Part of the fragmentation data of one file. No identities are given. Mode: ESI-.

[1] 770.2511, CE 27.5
58.0285 / 23, 59.0125 / 5, 70.0285 / 4, 72.0077 / 2, 91.0541 / 2, 147.0442 / 18, 164.0708 / 53, 165.0749 / 2, 206.0816 / 100, 207.0851 / 5, 306.0774 / 2

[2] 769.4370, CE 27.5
59.0125 / 100, 61.9870 / 32, 71.0126 / 5, 73.0282 / 2, 85.0282 / 3, 101.0234 / 2, 113.0232 / 3, 209.1174 / 5, 305.1759 / 2, 649.3956 / 15, 650.4030 / 3, 709.4175 / 8

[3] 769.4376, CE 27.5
59.0125 / 100, 61.9870 / 43, 71.0125 / 11, 73.0282 / 4, 85.0282 / 6, 89.0232 / 3, 96.9591 / 3, 101.0232 / 7, 113.0233 / 7, 149.0238 / 2, 171.1023 / 2, 209.1175 / 5, 285.0771 / 3, 447.3107 / 6, 591.3533 / 9, 649.3942 / 16, 650.4032 / 3, 709.4160 / 8

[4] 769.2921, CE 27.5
59.0125 / 39, 61.9870 / 35, 71.0125 / 21, 85.0282 / 21, 89.0232 / 13, 101.0232 / 11, 103.0389 / 38, 106.0412 / 13, 229.1595 / 17, 265.0926 / 58, 273.1494 / 49, 315.1598 / 25, 375.1812 / 15, 503.2295 / 10, 521.2387 / 100, 522.2426 / 15, 725.3010 / 64, 726.3035 / 13

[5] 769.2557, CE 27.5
59.0125 / 11, 71.0124 / 7, 73.0281 / 6, 85.0282 / 7, 89.0233 / 4, 93.0332 / 4, 97.0282 / 4, 111.0077 / 16, 113.0233 / 3, 119.0491 / 61, 143.0340 / 12, 152.0108 / 5, 163.0390 / 100, 164.0423 / 5, 169.0133 / 16, 191.0549 / 3, 269.0453 / 4, 345.0609 / 5

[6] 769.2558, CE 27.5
59.0125 / 20, 71.0125 / 15, 73.0282 / 17, 83.0126 / 4, 101.0232 / 9, 106.0413 / 11, 107.0492 / 7, 113.0233 / 5, 138.0312 / 3, 159.0804 / 3, 229.1592 / 20, 273.1494 / 100, 274.1530 / 8, 315.1599 / 33, 316.1631 / 3, 417.1917 / 9, 477.2126 / 87, 478.2161 / 11

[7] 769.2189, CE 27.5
59.0125 / 100, 71.0125 / 30, 73.0281 / 20, 87.0074 / 18, 89.0231 / 12, 101.0232 / 25, 113.0232 / 13, 149.0236 / 11, 164.0468 / 13, 175.0029 / 15, 190.0263 / 29, 194.0576 / 11, 205.0499 / 32, 349.1857 / 11, 367.1032 / 22, 391.1967 / 17, 751.2092 / 15, 769.2181 / 49

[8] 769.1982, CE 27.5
59.0125 / 16, 71.0125 / 11, 85.0281 / 7, 101.0232 / 6, 148.0155 / 6, 149.0237 / 6, 150.0314 / 29, 165.0549 / 7, 176.0107 / 52, 177.0181 / 8, 191.0343 / 40, 194.0212 / 8, 209.0450 / 13, 268.0375 / 30, 269.0453 / 100, 270.0490 / 8, 665.3752 / 10, 769.1967 / 97

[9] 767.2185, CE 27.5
59.0125 / 28, 61.9870 / 6, 71.0125 / 5, 117.0334 / 6, 132.0205 / 9, 134.0362 / 89, 149.0599 / 7, 160.0156 / 29, 175.0391 / 35, 178.0262 / 7, 193.0498 / 100, 268.0374 / 60, 269.0417 / 6, 283.0609 / 87, 284.0645 / 6, 381.1184 / 5, 723.3425 / 8, 767.2186 / 22

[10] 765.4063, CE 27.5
59.0125 / 100, 61.9870 / 9, 71.0126 / 5, 85.0283 / 3, 113.0233 / 3, 501.3243 / 2, 645.3639 / 25, 646.3670 / 6, 663.3732 / 3, 705.3853 / 19, 706.3890 / 5, 765.4038 / 2

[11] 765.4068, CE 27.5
59.0125 / 100, 61.9870 / 25, 71.0125 / 6, 73.0283 / 2, 85.0284 / 4, 88.9869 / 3, 101.0231 / 3, 113.0233 / 3, 645.3644 / 12, 663.3745 / 4, 705.3845 / 19, 706.3898 / 4, 765.4082 / 6

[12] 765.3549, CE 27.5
59.0125 / 100, 61.9870 / 37, 71.0125 / 38, 73.0282 / 9, 85.0282 / 10, 87.0075 / 9, 89.0231 / 23, 101.0232 / 27, 113.0231 / 14, 119.0338 / 9, 209.1177 / 19, 245.1909 / 17, 289.1809 / 53, 307.1913 / 76, 397.1346 / 50, 415.1452 / 37, 607.2609 / 9, 645.3630 / 12

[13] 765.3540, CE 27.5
60.9917 / 17, 87.0075 / 2, 88.0027 / 4, 88.9867 / 100, 89.0231 / 19

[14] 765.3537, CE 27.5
60.9917 / 18, 87.0075 / 6, 88.0027 / 6, 88.9867 / 100, 89.0231 / 37, 397.1345 / 2

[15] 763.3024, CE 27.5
57.0332 / 9, 59.0125 / 44, 71.0125 / 27, 73.0281 / 12, 83.0126 / 6, 85.0282 / 32, 89.0232 / 13, 101.0232 / 17, 103.0389 / 67, 113.0233 / 9, 223.1331 / 5, 247.0811 / 6, 265.0927 / 58, 307.1034 / 7, 455.1906 / 6, 515.2129 / 14, 677.2657 / 8, 763.3020 / 100

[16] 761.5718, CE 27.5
429.3369 / 100, 430.3403 / 15

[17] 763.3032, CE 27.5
57.0332 / 8, 59.0125 / 38, 71.0125 / 23, 73.0282 / 11, 83.0125 / 4, 85.0282 / 28, 89.0231 / 12, 101.0232 / 16, 103.0389 / 50, 113.0233 / 8, 119.0338 / 4, 223.1330 / 5, 247.0822 / 6, 265.0927 / 46, 307.1029 / 7, 515.2137 / 14, 677.2657 / 10, 763.3021 / 100

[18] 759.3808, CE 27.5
59.0125 / 16, 61.9870 / 8, 71.0126 / 12, 85.0283 / 6, 101.0230 / 7, 119.0492 / 26, 136.0520 / 34, 149.0600 / 7, 150.0675 / 8, 163.0392 / 10, 165.0911 / 29, 289.1444 / 8, 465.3215 / 10, 511.3279 / 21, 597.2340 / 13, 697.3464 / 9, 715.3910 / 100, 716.3941 / 21

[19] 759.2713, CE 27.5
59.0125 / 33, 71.0125 / 42, 85.0282 / 24, 89.0231 / 19, 101.0232 / 17, 103.0389 / 56, 106.0413 / 13, 113.0233 / 10, 160.0395 / 15, 175.1121 / 45, 201.0914 / 21, 219.1023 / 22, 245.0816 / 35, 265.0927 / 85, 493.1699 / 13, 511.1801 / 14, 673.2327 / 11, 759.2713 / 100

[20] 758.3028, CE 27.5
59.0125 / 3, 61.9870 / 100

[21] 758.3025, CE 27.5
61.9870 / 100

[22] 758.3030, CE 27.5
59.0124 / 4, 61.9870 / 100

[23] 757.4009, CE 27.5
59.0125 / 15, 61.9871 / 12, 71.0124 / 5, 89.0231 / 2, 101.0231 / 3, 125.0962 / 2, 152.9950 / 2, 171.1017 / 100, 172.1049 / 3, 209.1180 / 9, 235.0816 / 3, 245.1901 / 4, 253.0928 / 7, 289.1810 / 30, 290.1839 / 3, 307.1916 / 29, 308.1933 / 2, 407.1901 / 2

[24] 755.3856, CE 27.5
59.0125 / 7, 61.9870 / 3, 149.0597 / 7, 150.0676 / 53, 163.0754 / 11, 164.0834 / 7, 176.0834 / 2, 178.0990 / 4, 179.1069 / 15, 327.2174 / 5, 446.3029 / 10, 460.3194 / 3, 461.3268 / 10, 506.3233 / 3, 507.3319 / 23, 508.3360 / 4, 711.3956 / 100, 712.3984 / 17

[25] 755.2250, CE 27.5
59.0125 / 100, 71.0125 / 14, 73.0283 / 3, 97.0282 / 8, 101.0233 / 3, 115.0390 / 3, 203.0554 / 13, 227.0347 / 4, 255.0296 / 19, 259.0826 / 5, 283.0247 / 25, 284.0323 / 10, 285.0404 / 33, 286.0429 / 3, 301.0934 / 5, 447.0924 / 5, 593.1509 / 31, 594.1545 / 4

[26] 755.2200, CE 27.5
59.0125 / 36, 61.9870 / 17, 65.0019 / 23, 71.0125 / 14, 83.0125 / 14, 107.0126 / 29, 119.0491 / 44, 125.0233 / 10, 134.0363 / 27, 145.0285 / 17, 151.0027 / 100, 160.0157 / 18, 175.0392 / 29, 193.0498 / 17, 271.0612 / 63, 561.1600 / 10, 579.1714 / 37, 755.2156 / 49

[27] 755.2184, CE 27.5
59.0125 / 12, 61.9870 / 9, 65.0020 / 20, 83.0126 / 9, 107.0127 / 28, 119.0492 / 46, 125.0233 / 9, 134.0363 / 28, 145.0285 / 16, 151.0027 / 100, 160.0157 / 18, 175.0392 / 29, 177.0186 / 9, 193.0498 / 17, 271.0611 / 65, 561.1611 / 9, 579.1718 / 34, 755.2175 / 52

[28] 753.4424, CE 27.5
59.0125 / 100, 61.9870 / 3, 71.0125 / 4, 101.0232 / 2, 113.0233 / 2, 709.3795 / 2

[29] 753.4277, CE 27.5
59.0125 / 49, 61.9869 / 22, 71.0125 / 31, 85.0282 / 7, 87.0073 / 8, 89.0232 / 27, 97.0283 / 7, 101.0231 / 27, 113.0234 / 13, 125.0233 / 12, 179.0546 / 5, 207.1023 / 10, 235.0818 / 9, 295.2640 / 100, 296.2670 / 10, 397.1348 / 100, 398.1368 / 8, 415.1449 / 31

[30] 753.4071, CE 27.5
59.0125 / 100, 61.9870 / 35, 71.0125 / 17, 73.0282 / 9, 83.0127 / 4, 85.0282 / 10, 89.0231 / 5, 96.9589 / 10, 101.0231 / 10, 113.0233 / 9, 161.0444 / 5, 209.1181 / 7, 447.3118 / 8, 591.3533 / 12, 649.3953 / 18, 650.3978 / 3, 709.4156 / 15, 710.4192 / 4

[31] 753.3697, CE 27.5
59.0125 / 96, 61.9870 / 27, 71.0125 / 38, 73.0282 / 37, 83.0126 / 11, 85.0282 / 10, 89.0231 / 8, 93.0334 / 5, 101.0232 / 24, 113.0232 / 11, 137.0234 / 7, 151.0028 / 4, 269.0448 / 7, 443.3169 / 20, 487.3061 / 32, 488.3109 / 5, 709.3803 / 100, 710.3839 / 21

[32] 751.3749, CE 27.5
59.0125 / 78, 61.9870 / 25, 71.0125 / 40, 73.0282 / 16, 83.0125 / 10, 85.0282 / 21, 89.0232 / 11, 99.0076 / 5, 101.0232 / 26, 113.0233 / 16, 119.0341 / 4, 161.0449 / 5, 485.3130 / 5, 503.3222 / 100, 504.3252 / 15, 545.3327 / 77, 546.3365 / 11, 707.3840 / 5

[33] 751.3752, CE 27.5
59.0125 / 47, 61.9869 / 3, 71.0125 / 19, 73.0282 / 6, 83.0125 / 3, 85.0282 / 11, 89.0231 / 6, 95.0125 / 3, 99.0075 / 2, 101.0232 / 12, 113.0232 / 10, 119.0337 / 2, 161.0443 / 3, 503.3247 / 4, 545.3325 / 100, 546.3359 / 16

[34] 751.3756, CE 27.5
57.0332 / 4, 59.0125 / 100, 61.9870 / 15, 71.0125 / 31, 73.0282 / 14, 83.0125 / 9, 85.0282 / 16, 89.0231 / 6, 99.0074 / 4, 101.0232 / 24, 113.0232 / 13, 161.0447 / 4, 503.3225 / 30, 504.3289 / 4, 545.3326 / 89, 546.3360 / 15, 563.2903 / 3, 707.3785 / 5

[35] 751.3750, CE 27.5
59.0125 / 100, 61.9870 / 29, 71.0125 / 21, 73.0282 / 5, 85.0282 / 9, 87.0073 / 5, 89.0231 / 13, 101.0232 / 17, 113.0234 / 9, 119.0339 / 5, 125.0235 / 5, 209.1183 / 5, 235.0817 / 6, 235.1702 / 9, 275.2011 / 10, 293.2122 / 44, 397.1347 / 48, 415.1448 / 20

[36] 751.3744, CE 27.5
72.9918 / 3, 75.0074 / 100, 277.2169 / 4, 397.1345 / 6

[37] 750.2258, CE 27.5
59.0124 / 8, 61.9870 / 100, 616.2033 / 3, 617.2031 / 5

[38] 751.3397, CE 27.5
59.0125 / 100, 71.0125 / 10, 73.0282 / 4, 85.0282 / 5, 101.0232 / 8, 113.0232 / 5, 161.0448 / 3, 289.1658 / 12, 331.1744 / 3

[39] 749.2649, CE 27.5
59.0124 / 43, 61.9870 / 7, 71.0125 / 29, 73.0282 / 7, 83.0125 / 7, 85.0282 / 18, 89.0231 / 13, 101.0232 / 19, 103.0388 / 13, 108.0204 / 52, 109.0285 / 19, 113.0232 / 12, 152.0104 / 62, 153.0183 / 17, 265.0926 / 25, 285.0402 / 7, 315.0719 / 12, 749.2621 / 100

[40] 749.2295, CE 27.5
59.0125 / 12, 65.0020 / 4, 71.0125 / 6, 85.0283 / 4, 93.0333 / 7, 101.0230 / 4, 113.0234 / 4, 119.0491 / 39, 133.0648 / 14, 151.0754 / 5, 175.0757 / 6, 176.0106 / 5, 219.0657 / 45, 245.0816 / 4, 339.1233 / 86, 340.1272 / 9, 543.1868 / 100, 544.1898 / 14

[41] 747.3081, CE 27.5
57.0333 / 6, 59.0125 / 42, 61.9870 / 6, 71.0125 / 20, 73.0282 / 5, 85.0282 / 21, 89.0232 / 4, 101.0233 / 9, 103.0389 / 30, 113.0234 / 9, 235.1701 / 7, 265.0928 / 4, 395.2071 / 4, 455.2287 / 7, 483.2594 / 5, 703.3176 / 100, 703.4131 / 4, 704.3206 / 16

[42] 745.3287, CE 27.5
57.0332 / 20, 59.0125 / 27, 85.0282 / 6, 109.0650 / 14, 111.0443 / 7, 135.0805 / 16, 137.0964 / 15, 153.0908 / 6, 163.1119 / 11, 167.1066 / 6, 177.0911 / 21, 191.1067 / 6, 193.1227 / 100, 211.1333 / 39, 217.1229 / 5, 235.1339 / 22, 253.1442 / 19, 297.1345 / 12

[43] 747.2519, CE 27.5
59.0125 / 100, 455.1719 / 3, 473.1829 / 4, 496.1388 / 3, 512.1326 / 10, 513.1378 / 2, 526.1491 / 11, 527.1531 / 5, 601.1922 / 4, 614.2015 / 69, 615.2045 / 14, 646.1933 / 10, 647.1973 / 3, 687.2321 / 4, 747.2516 / 50

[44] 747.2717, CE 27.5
59.0125 / 100, 71.0125 / 10, 73.0282 / 3, 85.0282 / 5, 89.0233 / 3, 101.0232 / 8, 113.0231 / 4, 161.0443 / 3, 269.1031 / 3, 305.1605 / 7, 347.1707 / 8

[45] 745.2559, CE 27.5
59.0125 / 31, 61.9869 / 4, 71.0125 / 18, 73.0281 / 4, 85.0282 / 16, 89.0231 / 13, 101.0231 / 10, 103.0389 / 26, 113.0232 / 7, 119.0338 / 6, 205.1227 / 6, 265.0927 / 39, 411.1651 / 9, 435.1666 / 7, 453.1750 / 10, 495.1879 / 8, 701.2656 / 100, 702.2692 / 16

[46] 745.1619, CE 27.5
59.0126 / 8, 65.0019 / 7, 71.0125 / 5, 85.0283 / 5, 107.0127 / 14, 121.0278 / 6, 151.0027 / 67, 175.0029 / 14, 271.0245 / 55, 272.0294 / 5, 299.0196 / 81, 300.0262 / 23, 301.0348 / 36, 357.0980 / 6, 461.0751 / 5, 583.1088 / 100, 584.1132 / 16, 745.1580 / 38

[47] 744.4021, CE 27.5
61.9870 / 100

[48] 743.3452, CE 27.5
61.9870 / 100

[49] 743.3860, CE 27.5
59.0125 / 7, 71.0125 / 3, 135.0442 / 4, 136.0519 / 40, 149.0597 / 9, 150.0676 / 5, 162.0676 / 3, 164.0832 / 5, 165.0911 / 18, 329.2328 / 8, 434.3031 / 4, 449.3268 / 16, 477.3211 / 4, 494.3263 / 3, 495.3329 / 24, 496.3387 / 4, 699.3956 / 100, 700.3987 / 21

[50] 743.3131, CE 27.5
59.0125 / 100, 71.0125 / 13, 73.0283 / 5, 85.0283 / 7, 101.0231 / 8, 113.0232 / 5, 153.0907 / 2, 161.0446 / 5, 225.1491 / 3, 239.1651 / 3, 269.1031 / 10, 311.1133 / 10, 387.2019 / 2

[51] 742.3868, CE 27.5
61.9870 / 100, 88.9867 / 2, 209.1175 / 3

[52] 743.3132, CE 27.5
57.0332 / 23, 59.0125 / 27, 85.0280 / 6, 109.0647 / 13, 111.0440 / 8, 135.0806 / 20, 137.0961 / 13, 149.0961 / 5, 153.0911 / 7, 163.1118 / 9, 167.1070 / 11, 177.0913 / 24, 191.1071 / 6, 193.1227 / 100, 211.1335 / 40, 235.1337 / 24, 253.1445 / 22, 297.1343 / 12

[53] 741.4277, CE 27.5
59.0125 / 27, 61.9870 / 12, 71.0125 / 29, 85.0281 / 6, 87.0076 / 10, 89.0231 / 28, 97.0282 / 4, 101.0231 / 23, 113.0232 / 9, 119.0339 / 6, 125.0232 / 9, 235.0820 / 11, 283.2639 / 74, 284.2682 / 8, 305.0880 / 4, 397.1346 / 100, 398.1376 / 7, 415.1455 / 32

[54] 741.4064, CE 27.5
59.0125 / 100, 61.9870 / 31, 71.0125 / 25, 73.0281 / 7, 83.0125 / 4, 85.0282 / 13, 89.0232 / 6, 101.0232 / 15, 113.0233 / 11, 161.0446 / 10, 241.1441 / 5, 623.3343 / 5, 637.3958 / 24, 638.3971 / 5, 681.3851 / 27, 682.3862 / 5, 697.3796 / 8, 741.4093 / 32

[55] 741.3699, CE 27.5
59.0125 / 12, 61.9870 / 4, 71.0125 / 4, 135.0442 / 4, 136.0519 / 48, 149.0598 / 10, 150.0677 / 5, 162.0676 / 3, 164.0833 / 5, 165.0911 / 22, 188.0710 / 10, 327.2173 / 7, 432.2877 / 4, 447.3110 / 15, 493.3168 / 23, 494.3213 / 3, 697.3797 / 100, 698.3833 / 23

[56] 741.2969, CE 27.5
57.0332 / 4, 59.0125 / 33, 71.0125 / 23, 73.0281 / 5, 85.0282 / 21, 89.0231 / 15, 101.0232 / 17, 103.0389 / 36, 113.0232 / 9, 119.0340 / 7, 159.0807 / 5, 265.0927 / 47, 433.1866 / 4, 451.1973 / 6, 475.1966 / 8, 493.2081 / 12, 535.2178 / 8, 741.2966 / 100

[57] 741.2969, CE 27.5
59.0125 / 39, 61.9870 / 4, 71.0125 / 23, 73.0282 / 5, 85.0282 / 22, 89.0231 / 15, 101.0232 / 14, 103.0388 / 33, 113.0233 / 8, 119.0339 / 7, 265.0928 / 43, 433.1860 / 5, 451.1961 / 6, 475.1975 / 8, 493.2088 / 11, 535.2203 / 7, 681.3870 / 4, 741.2972 / 100

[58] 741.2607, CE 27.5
59.0125 / 28, 71.0125 / 16, 73.0282 / 11, 85.0282 / 8, 89.0232 / 6, 101.0232 / 10, 106.0411 / 5, 113.0233 / 7, 245.1539 / 4, 271.1344 / 5, 273.1493 / 5, 433.1864 / 6, 451.1967 / 12, 475.1975 / 11, 493.2078 / 100, 494.2107 / 14, 535.2194 / 7, 697.2682 / 9

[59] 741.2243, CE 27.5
59.0125 / 6, 63.0226 / 3, 65.0019 / 21, 83.0125 / 11, 93.0333 / 7, 107.0126 / 28, 119.0490 / 40, 125.0233 / 10, 145.0286 / 5, 151.0026 / 100, 152.0062 / 4, 165.0189 / 6, 169.0139 / 5, 177.0186 / 7, 227.0706 / 4, 271.0611 / 44, 621.1635 / 8, 741.2236 / 92

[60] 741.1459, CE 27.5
59.0125 / 4, 61.9870 / 53, 77.0383 / 3, 121.0284 / 100, 122.0318 / 3, 165.0184 / 78, 166.0218 / 4, 181.0651 / 3, 209.1177 / 2, 357.0613 / 10, 741.1445 / 6

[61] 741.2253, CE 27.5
59.0125 / 77, 71.0125 / 12, 73.0282 / 5, 85.0282 / 12, 89.0232 / 4, 93.0333 / 14, 101.0231 / 11, 103.0389 / 11, 113.0232 / 5, 137.0234 / 35, 161.0447 / 4, 179.0341 / 18, 239.0561 / 10, 265.0926 / 24, 269.1027 / 9, 311.1136 / 6, 385.1136 / 100, 386.1168 / 8

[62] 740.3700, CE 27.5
61.9870 / 100

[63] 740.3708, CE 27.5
61.9870 / 100

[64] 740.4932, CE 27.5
61.9870 / 100

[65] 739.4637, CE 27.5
59.0125 / 100, 61.9870 / 2

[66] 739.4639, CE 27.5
59.0125 / 100, 61.9870 / 32, 71.0126 / 8, 73.0282 / 3, 78.9577 / 2, 80.9639 / 2, 83.0127 / 2, 85.0284 / 5, 89.0231 / 2, 96.9589 / 8, 101.0230 / 5, 113.0236 / 3, 209.1176 / 2, 563.3964 / 6, 619.4188 / 5, 623.4151 / 10, 679.4399 / 8, 695.4196 / 7

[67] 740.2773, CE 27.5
58.0285 / 11, 59.0125 / 29, 69.0332 / 15, 71.0125 / 6, 73.0281 / 5, 85.0282 / 4, 101.0231 / 6, 138.0677 / 5, 147.0442 / 14, 153.0912 / 17, 164.0709 / 39, 205.1230 / 4, 206.0816 / 64, 223.1337 / 4, 241.1441 / 100, 242.1475 / 7, 385.1859 / 4, 445.2071 / 14

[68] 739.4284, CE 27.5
59.0124 / 15, 61.9870 / 26, 71.0125 / 24, 96.9588 / 40, 99.0074 / 22, 101.0233 / 7, 125.0961 / 9, 163.1119 / 13, 171.1018 / 18, 181.1226 / 23, 199.1331 / 9, 207.1020 / 31, 225.1126 / 40, 243.1232 / 13, 277.2170 / 55, 281.2477 / 7, 397.1349 / 9, 739.4265 / 100

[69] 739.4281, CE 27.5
59.0125 / 9, 61.9870 / 18, 71.0125 / 21, 96.9588 / 100, 99.0076 / 16, 125.0960 / 10, 163.1121 / 12, 171.1018 / 14, 181.1227 / 20, 199.1335 / 6, 207.1021 / 23, 225.1125 / 38, 243.1234 / 16, 277.2170 / 50, 278.2220 / 6, 397.1366 / 6, 461.2041 / 6, 739.4266 / 99

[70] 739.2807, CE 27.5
57.0332 / 3, 59.0125 / 15, 83.0489 / 5, 85.0281 / 3, 97.0646 / 4, 103.0389 / 4, 145.0285 / 5, 163.0391 / 3, 163.1120 / 6, 179.1431 / 4, 195.1382 / 18, 223.1333 / 18, 241.1440 / 100, 242.1475 / 7, 265.0930 / 12, 283.1548 / 45, 284.1583 / 4, 411.1292 / 22

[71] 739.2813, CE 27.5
57.0332 / 7, 59.0125 / 35, 61.9870 / 3, 71.0125 / 17, 73.0281 / 5, 85.0282 / 21, 89.0231 / 4, 101.0232 / 7, 103.0388 / 29, 113.0232 / 5, 225.1283 / 3, 271.1337 / 3, 287.1291 / 3, 431.1706 / 10, 449.1811 / 12, 473.1814 / 4, 491.1912 / 12, 739.2793 / 100

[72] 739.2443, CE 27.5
59.0125 / 9, 65.0019 / 6, 71.0125 / 7, 83.0127 / 5, 85.0282 / 8, 107.0128 / 8, 119.0490 / 5, 151.0028 / 19, 164.0107 / 13, 175.0757 / 5, 190.0263 / 6, 196.0006 / 12, 241.0870 / 7, 269.0457 / 6, 270.0530 / 10, 285.0767 / 100, 286.0802 / 8, 739.2418 / 82

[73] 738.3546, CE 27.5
59.0125 / 4, 61.9870 / 100

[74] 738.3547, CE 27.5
59.0125 / 4, 61.9870 / 100

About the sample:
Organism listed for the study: Citrus trifoliata
MS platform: Q Exactive
Study: Reference metabolome of Citrus trifoliata, several tissues, redundant spectra removed
